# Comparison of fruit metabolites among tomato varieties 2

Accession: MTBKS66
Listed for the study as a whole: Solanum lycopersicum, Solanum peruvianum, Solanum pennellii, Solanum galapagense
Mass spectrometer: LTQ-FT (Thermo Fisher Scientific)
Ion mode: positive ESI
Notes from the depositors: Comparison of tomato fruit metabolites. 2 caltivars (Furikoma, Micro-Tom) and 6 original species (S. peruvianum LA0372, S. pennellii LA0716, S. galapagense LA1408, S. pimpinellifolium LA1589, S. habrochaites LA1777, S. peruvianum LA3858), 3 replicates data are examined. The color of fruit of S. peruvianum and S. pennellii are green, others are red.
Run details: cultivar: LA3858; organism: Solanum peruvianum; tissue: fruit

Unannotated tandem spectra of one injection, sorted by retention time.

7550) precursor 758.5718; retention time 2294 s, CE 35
s (> 50 %) at m/z 496.3481; 502.4171.
m (15–50 %) at m/z 451.1968; 478.4001.
w (≤ 15 %) at m/z 422.2314; 428.6766; 443.2923; 497.2557; 575.6616; 629.4619; 637.4031; 712.3258; 736.2502; 739.3164.

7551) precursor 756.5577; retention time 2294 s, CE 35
s (> 50 %) at m/z 496.2881; 500.3449.
m (15–50 %) at m/z 455.4697; 478.4505; 494.3992; 518.5253; 628.4239; 733.0188; 738.6683.
w (≤ 15 %) at m/z 347.1654; 429.4783; 460.4147; 573.3052; 609.3333; 626.5052; 644.5546; 684.7641; 710.1794.

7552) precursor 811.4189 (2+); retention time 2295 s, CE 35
s (> 50 %) at m/z 737.0228.
m (15–50 %) at m/z 680.3640; 681.0012; 1165.5718.
w (≤ 15 %) at m/z 666.2669; 679.7599; 723.1270; 728.0613; 736.3495; 737.8947; 788.3220; 788.9796; 793.5547; 1066.5543; 1164.5896; 1166.4139; 1222.5809.

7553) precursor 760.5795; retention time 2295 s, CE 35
s (> 50 %) at m/z 498.5355; 575.5041.
m (15–50 %) at m/z 476.1915; 479.3357; 480.3889; 494.1288; 497.1991; 503.4761; 504.4877; 577.6721; 599.2731; 685.5490; 725.5806; 742.4668.
w (≤ 15 %) at m/z 264.9994; 282.2133; 401.2036; 462.9028; 467.1616; 516.2730; 547.2974; 560.6804; 583.6190; 588.6047; 591.3546; 613.4609; 644.5315; 662.4081; 696.0226; 712.2924; 732.4506; 743.1931.

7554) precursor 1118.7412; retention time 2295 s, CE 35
s (> 50 %) at m/z 389.6928; 461.3166; 609.9678; 681.7554; 743.2188; 795.2627.
m (15–50 %) at m/z 357.7250; 395.1750; 559.2664; 932.2183; 1054.5634.

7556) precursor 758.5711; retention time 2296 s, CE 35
s (> 50 %) at m/z 502.2827.
m (15–50 %) at m/z 478.4948; 496.2478; 573.4739.
w (≤ 15 %) at m/z 440.5171; 443.3974; 467.2894; 498.7576; 500.4279; 520.7625.

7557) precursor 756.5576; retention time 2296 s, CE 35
s (> 50 %) at m/z 553.5919; 573.2700; 609.5294; 625.3954.
m (15–50 %) at m/z 478.3647; 496.3237; 500.4183; 502.3220; 505.4156; 615.5267; 645.8224; 710.2667; 738.5547.
w (≤ 15 %) at m/z 427.8484; 476.2689; 614.4312.

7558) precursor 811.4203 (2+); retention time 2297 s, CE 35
s (> 50 %) at m/z 680.2427; 736.7623.
m (15–50 %) at m/z 666.2926; 737.4857; 788.5103; 1165.5083.
w (≤ 15 %) at m/z 680.9925; 722.7565; 723.4258; 728.0284; 793.6996; 995.4680; 1065.5405; 1066.4482; 1164.5697; 1166.5450; 1222.5681.

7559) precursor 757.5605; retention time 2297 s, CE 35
s (> 50 %) at m/z 500.2607; 713.4771.
m (15–50 %) at m/z 422.3411; 439.1363; 478.4930; 496.4703; 497.3118; 501.1249; 502.0789; 567.3719; 618.3397; 739.4633.
w (≤ 15 %) at m/z 391.1503; 477.1373; 479.4161; 485.2993; 585.2415; 598.9592; 627.5200.

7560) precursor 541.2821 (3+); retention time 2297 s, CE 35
s (> 50 %) at m/z 736.5280.
w (≤ 15 %) at m/z 491.3559; 497.8620; 509.6769; 525.7581; 680.0504.

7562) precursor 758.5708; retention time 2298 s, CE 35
s (> 50 %) at m/z 496.5292; 502.5375; 610.7669.
m (15–50 %) at m/z 478.3930; 501.3828; 520.4695; 575.7702; 598.5137; 659.2198; 695.1743.
w (≤ 15 %) at m/z 576.4595; 712.4320.

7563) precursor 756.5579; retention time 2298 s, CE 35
s (> 50 %) at m/z 478.3358; 496.1498.
m (15–50 %) at m/z 500.2840; 501.7891; 738.5654.
w (≤ 15 %) at m/z 349.1416; 494.4581; 573.4389; 614.9996; 615.7703; 707.3669; 710.5178.

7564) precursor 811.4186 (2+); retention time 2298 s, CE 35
s (> 50 %) at m/z 680.3926; 737.0482.
m (15–50 %) at m/z 788.5461; 1165.5662.
w (≤ 15 %) at m/z 666.1604; 666.8416; 722.7432; 728.1585; 736.3736; 793.7014; 1066.4368; 1164.5496; 1166.6201; 1222.5935.

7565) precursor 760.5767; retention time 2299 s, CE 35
s (> 50 %) at m/z 575.4017.
w (≤ 15 %) at m/z 426.2420; 435.1591; 465.2833; 468.2996; 478.4049; 497.2372; 498.1912; 502.6598; 504.3962; 518.2383; 570.7492; 577.1263; 577.7684; 582.4047; 584.4910; 603.2069; 685.6080; 689.5440; 704.1401; 736.3704.

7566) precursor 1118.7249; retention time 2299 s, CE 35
s (> 50 %) at m/z 609.3099; 610.3455.
m (15–50 %) at m/z 493.4973; 502.3655; 688.9913; 809.7906; 840.6245; 1013.4390; 1070.9265; 1100.8351.
w (≤ 15 %) at m/z 525.3893; 664.6055; 818.2510; 1010.5851; 1101.6365.

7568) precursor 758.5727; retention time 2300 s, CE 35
s (> 50 %) at m/z 478.1606; 496.4509; 502.4031.
m (15–50 %) at m/z 420.5112; 521.4984.
w (≤ 15 %) at m/z 428.4492; 574.9399; 575.8604.

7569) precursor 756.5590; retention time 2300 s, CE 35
s (> 50 %) at m/z 446.1337; 496.1887; 500.2991; 553.5942; 738.5309.
m (15–50 %) at m/z 456.0565; 478.5262; 493.5338; 518.7048; 678.8865.
w (≤ 15 %) at m/z 387.1108; 429.3070; 476.2291; 502.4925; 573.4012; 591.5994; 680.9802; 682.9748.

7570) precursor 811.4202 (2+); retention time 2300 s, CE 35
s (> 50 %) at m/z 680.3689; 736.7487.
m (15–50 %) at m/z 722.9501; 737.5000; 788.5151; 793.5790; 1165.5764.
w (≤ 15 %) at m/z 665.9542; 666.5757; 728.5698; 995.3582; 1065.6101; 1066.5400; 1164.7542; 1166.5526; 1222.5642.

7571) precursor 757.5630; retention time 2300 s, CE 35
s (> 50 %) at m/z 496.7412.
m (15–50 %) at m/z 463.3491; 478.3684; 497.3740; 502.1976; 643.4357; 739.3565.
w (≤ 15 %) at m/z 288.2982; 321.2814; 421.9645; 427.6513; 429.3523; 477.4580; 500.9999; 521.3957; 544.2276; 574.4653; 601.3622; 658.2109; 659.6425; 671.6941; 688.5540; 699.4540; 721.5071.

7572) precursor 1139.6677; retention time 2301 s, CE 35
s (> 50 %) at m/z 1081.5499.
m (15–50 %) at m/z 1121.5533.
w (≤ 15 %) at m/z 1082.6235.

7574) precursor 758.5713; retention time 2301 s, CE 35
s (> 50 %) at m/z 478.2592; 502.3821.
m (15–50 %) at m/z 496.0254; 496.6796; 497.5609; 520.0271; 575.8441; 713.7642.
w (≤ 15 %) at m/z 387.2226; 479.5204; 573.3881; 574.4604; 642.1749; 646.4661; 660.6054.

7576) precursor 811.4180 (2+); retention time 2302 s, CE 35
s (> 50 %) at m/z 736.8199.
m (15–50 %) at m/z 680.2300; 737.5274; 788.4755; 1165.4974.
w (≤ 15 %) at m/z 666.2596; 680.9811; 722.9781; 728.5261; 793.5544; 1065.4187; 1066.4836; 1164.4854; 1166.5833; 1222.5264.

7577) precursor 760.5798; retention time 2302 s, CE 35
s (> 50 %) at m/z 498.5038; 577.5847.
m (15–50 %) at m/z 455.2311; 480.4224; 482.4077; 502.2595; 503.2188; 504.5964; 575.7041; 701.3333; 704.4167; 717.6223; 742.5096; 743.4474.
w (≤ 15 %) at m/z 280.9230; 308.9484; 326.2010; 373.0344; 426.2180; 491.7752; 497.0260; 522.3304; 533.3802; 535.1655; 561.0539; 576.8152; 580.1511; 599.4459; 617.8524; 620.4998; 635.0262; 662.8189; 697.2349; 714.3464.

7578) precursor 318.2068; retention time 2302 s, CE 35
s (> 50 %) at m/z 128.1167; 182.1528; 300.2695.
m (15–50 %) at m/z 170.0708.
w (≤ 15 %) at m/z 129.1046; 143.1590; 157.1548; 161.1747; 171.0968; 258.2316; 259.1515.

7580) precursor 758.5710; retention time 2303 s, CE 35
s (> 50 %) at m/z 496.3740; 502.3512.
m (15–50 %) at m/z 497.2580; 740.9314.
w (≤ 15 %) at m/z 371.2264; 478.2850; 495.7039; 501.4183; 521.6520; 573.4538; 575.3979; 642.2173; 704.3165; 721.5558.

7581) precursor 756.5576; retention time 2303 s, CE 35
s (> 50 %) at m/z 496.1941; 500.4032.
m (15–50 %) at m/z 336.2262; 518.2346; 583.5113; 592.1526; 646.2182; 712.9878.
w (≤ 15 %) at m/z 497.1155; 503.9585; 520.2964; 546.3087; 573.1725; 591.5464; 601.5278; 615.2573; 643.5512; 658.3250; 720.3928; 727.3760.

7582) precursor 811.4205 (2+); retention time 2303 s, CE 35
s (> 50 %) at m/z 736.7458.
m (15–50 %) at m/z 666.2272; 680.2286; 680.9818; 737.4799; 788.4734; 1165.4910.
w (≤ 15 %) at m/z 667.0911; 722.7703; 723.4426; 728.1470; 789.4222; 793.3195; 794.0234; 1066.4617; 1164.4188; 1166.5140; 1222.5103.

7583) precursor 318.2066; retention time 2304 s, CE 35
s (> 50 %) at m/z 128.1358; 182.0877; 300.2462.
m (15–50 %) at m/z 170.1129.
w (≤ 15 %) at m/z 129.0703; 143.0825; 157.1840; 161.1915; 171.0885; 241.2339; 258.2066; 259.1282.

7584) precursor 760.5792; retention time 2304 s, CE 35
s (> 50 %) at m/z 575.5569.
m (15–50 %) at m/z 480.5269; 503.6680; 504.4440; 573.6132; 685.5927; 710.0993; 723.1021; 742.4887.
w (≤ 15 %) at m/z 280.9258; 395.2387; 426.2029; 444.4388; 453.4816; 457.2004; 479.3218; 481.4924; 502.1748; 547.0490; 551.4551; 613.4861; 647.7213; 662.5002; 665.2867; 700.5466; 704.6502.

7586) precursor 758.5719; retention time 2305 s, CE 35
s (> 50 %) at m/z 478.0792; 496.4489; 502.4540.
m (15–50 %) at m/z 479.7388; 501.4708; 520.0131; 575.1755.
w (≤ 15 %) at m/z 261.0415; 287.1453; 376.0297; 466.0050; 572.9539; 590.1979; 624.5014; 723.2335; 741.2606.

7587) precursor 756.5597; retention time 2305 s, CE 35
s (> 50 %) at m/z 478.1548; 496.4854; 500.3951.
m (15–50 %) at m/z 329.0827; 395.1944; 437.6749; 478.7744; 488.2808; 502.6713; 518.1931; 520.4882; 608.9365; 738.6259.
w (≤ 15 %) at m/z 226.1009; 232.0909; 287.0962; 334.2817; 334.9510; 426.0941; 434.3421; 529.4070; 573.5320; 598.8271; 600.7490; 627.4752; 674.2153; 693.4778; 713.0501.

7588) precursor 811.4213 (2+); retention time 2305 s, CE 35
s (> 50 %) at m/z 680.2626; 736.8260.
m (15–50 %) at m/z 737.5283; 1165.5159.
w (≤ 15 %) at m/z 666.1833; 681.0705; 722.8544; 723.6047; 728.1554; 788.2663; 788.9178; 793.9352; 995.5305; 1065.4658; 1066.4419; 1164.4242; 1166.6880; 1222.4531.

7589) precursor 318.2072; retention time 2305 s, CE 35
s (> 50 %) at m/z 182.1355; 300.1988.
m (15–50 %) at m/z 170.0726; 258.1683.
w (≤ 15 %) at m/z 119.1033; 129.1157; 143.1664; 157.1459; 161.0800; 259.1743.

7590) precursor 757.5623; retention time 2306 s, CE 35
s (> 50 %) at m/z 478.7138; 496.2285.
m (15–50 %) at m/z 327.1286; 471.0080; 477.4147; 500.2543; 501.3410; 518.1174; 545.2316; 600.1434; 616.6417; 627.2272; 738.9791.
w (≤ 15 %) at m/z 436.4864; 476.0670; 483.2075; 494.2661; 497.4528; 559.2577; 645.4449; 682.4940.

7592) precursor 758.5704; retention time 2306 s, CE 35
s (> 50 %) at m/z 478.4907; 502.2427.
m (15–50 %) at m/z 496.1058; 501.2892; 575.1299; 740.1252.
w (≤ 15 %) at m/z 480.1466; 532.3481; 617.6732; 624.0591.

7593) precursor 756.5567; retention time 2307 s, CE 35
s (> 50 %) at m/z 496.4306; 712.8460.
m (15–50 %) at m/z 500.4112; 518.4618; 573.3195; 667.0786; 684.3388; 695.7696; 738.5917.
w (≤ 15 %) at m/z 283.2368; 405.3224; 456.0040; 478.5550; 709.7313; 733.1561; 741.3803.

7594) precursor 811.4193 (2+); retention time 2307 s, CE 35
s (> 50 %) at m/z 736.7726.
m (15–50 %) at m/z 680.2766; 680.9790; 737.4684; 788.5223; 1165.5356.
w (≤ 15 %) at m/z 666.2031; 666.8851; 722.8222; 728.0873; 793.3167; 794.0181; 802.2163; 1065.4900; 1066.4774; 1164.6610; 1166.4668; 1221.4585; 1222.4854.

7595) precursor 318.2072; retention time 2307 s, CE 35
s (> 50 %) at m/z 128.1606; 182.1870; 300.1652.
m (15–50 %) at m/z 161.0330; 170.1308; 258.2342.
w (≤ 15 %) at m/z 129.1346; 143.1348; 157.1964; 171.1924; 241.2636; 259.1823.

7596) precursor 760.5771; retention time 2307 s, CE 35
s (> 50 %) at m/z 575.4800.
m (15–50 %) at m/z 426.3713; 469.2550; 503.2419; 686.6668.
w (≤ 15 %) at m/z 283.7021; 359.3994; 478.8998; 497.2455; 498.4053; 520.3432; 535.6478; 546.8727; 577.6346; 588.3139; 605.5908; 610.4088; 662.5711; 688.8488; 697.3229; 741.7540; 742.3602.

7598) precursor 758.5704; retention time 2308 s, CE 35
s (> 50 %) at m/z 478.4797; 496.4285; 502.3931.
m (15–50 %) at m/z 497.4932; 498.3491; 520.3751.
w (≤ 15 %) at m/z 249.1721; 389.3438; 398.4590; 503.3209; 575.4657; 596.6325; 642.1278; 646.6934; 713.4792.
